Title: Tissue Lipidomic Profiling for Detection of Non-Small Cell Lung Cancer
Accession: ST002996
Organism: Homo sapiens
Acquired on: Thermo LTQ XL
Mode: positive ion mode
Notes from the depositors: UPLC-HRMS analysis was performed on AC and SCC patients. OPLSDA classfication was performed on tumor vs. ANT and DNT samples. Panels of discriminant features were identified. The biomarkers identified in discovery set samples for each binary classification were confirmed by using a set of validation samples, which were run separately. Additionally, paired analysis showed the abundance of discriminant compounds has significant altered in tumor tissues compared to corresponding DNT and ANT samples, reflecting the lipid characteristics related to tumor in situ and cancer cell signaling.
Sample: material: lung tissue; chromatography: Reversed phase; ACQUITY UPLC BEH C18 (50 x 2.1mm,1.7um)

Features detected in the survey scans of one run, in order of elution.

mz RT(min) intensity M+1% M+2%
759.6274 9.88 1.7e8 47 -
566.5435 9.88 1.5e7 - -
103.1108 9.90 4.8e6 - -
124.9985 10.02 4.7e6 - -
788.6065 10.08 6.2e8 51 14
811.6586 10.08 4.0e8 52 15
796.5751 10.08 3.4e7 57 19
864.6359 10.08 6.4e6 - -
102.0905 10.16 5.7e6 - -
787.6521 10.17 1.1e7 - -
792.6175 10.21 4.9e6 - -
814.6225 10.27 6.6e7 56 -
785.5816 10.29 4.9e6 - -
734.5952 10.33 6.8e6 - -
816.6287 10.35 1.1e7 35 -
778.5652 10.45 1.1e7 67 -
759.5651 10.51 7.3e6 - -
724.5192 10.51 5.3e6 - -
121.1219 10.52 1.1e7 - -
720.5458 10.56 9.4e6 - -
732.5456 10.56 5.3e6 - -
121.1213 10.62 1.6e7 - -
565.5609 10.62 8.8e6 41 -
837.6745 10.62 6.3e6 57 -
822.6270 10.62 4.8e6 - -
766.5658 10.64 5.0e6 - -
721.5508 10.64 4.6e6 - -
102.0908 10.70 5.7e6 - -
841.6406 10.76 5.9e6 - -
756.6266 10.76 5.4e6 - -
746.5619 10.80 1.5e8 43 12
716.5510 10.80 6.2e6 - -
662.5649 10.80 4.7e6 - -
605.5442 10.82 9.8e6 - -
840.6373 10.84 9.8e6 - -
825.6440 10.86 5.6e6 - -
826.6788 10.92 5.0e6 - -
772.5764 10.94 1.1e7 - -
844.5970 10.94 1.1e7 57 -
824.6436 10.94 1.0e7 - -
808.6572 10.94 8.5e6 50 -
819.5863 10.98 7.2e6 - -
773.5808 11.00 6.0e6 - -
799.6609 11.05 7.6e7 55 17
761.6436 11.05 1.8e7 48 14
814.6788 11.09 2.0e7 33 -
818.5826 11.11 1.1e7 - -
848.6439 11.11 5.1e6 - -
776.6083 11.17 1.0e7 - -
832.6905 11.21 9.2e6 - -
773.6459 11.25 5.2e7 53 -
780.5825 11.25 4.0e7 - -
777.6121 11.25 5.9e6 - -
772.6142 11.27 1.0e7 - -
781.5858 11.31 2.0e7 - -
874.6601 11.31 6.4e6 - -
831.6866 11.35 1.5e7 - -
826.6799 11.35 8.9e6 - -
866.6545 11.39 9.7e6 - -
802.6243 11.39 9.1e6 52 -
758.2143 11.47 2.0e7 - -
568.5616 11.49 4.6e6 - -
759.2148 11.53 1.5e7 76 42
867.6586 11.53 5.3e6 - -
825.6783 11.55 1.3e7 - -
750.6205 11.57 1.2e7 - -
791.6176 11.57 4.7e6 - -
748.6141 11.63 8.6e7 47 -
850.6604 11.63 1.3e7 58 -
782.5934 11.67 7.4e6 - -
774.6292 11.69 1.8e7 - -
824.6451 11.71 1.4e7 64 -
688.5808 11.73 5.5e6 - -
668.5244 11.75 7.8e6 - -
775.6301 11.77 1.0e7 - -
341.3017 11.77 8.8e6 - -
662.5657 11.79 7.3e7 44 13
645.5394 11.79 7.8e6 - -
667.5212 11.85 1.5e7 - -
612.5511 11.85 4.6e6 - -
876.6761 11.89 2.7e7 64 -
803.6570 11.89 5.3e6 - -
806.5985 12.00 6.5e6 64 -
878.6828 12.00 4.8e6 - -
704.5525 12.06 8.5e6 - -
827.6644 12.06 5.6e6 - -
339.3422 12.12 4.7e6 - -
731.5716 12.14 1.6e7 20 -
826.6597 12.14 9.3e6 - -
1134.7782 12.16 5.2e6 - -
578.5827 12.18 6.1e6 - -
639.5709 12.20 5.3e6 - -
730.5684 12.24 2.9e7 - -
800.6429 12.24 6.3e6 - -
338.3388 12.28 1.8e7 - -
384.3438 12.28 1.0e7 - -
638.5666 12.32 7.5e6 - -
852.6762 12.34 7.8e6 68 -
835.6578 12.40 9.2e6 67 -
817.6878 12.52 7.9e6 - -
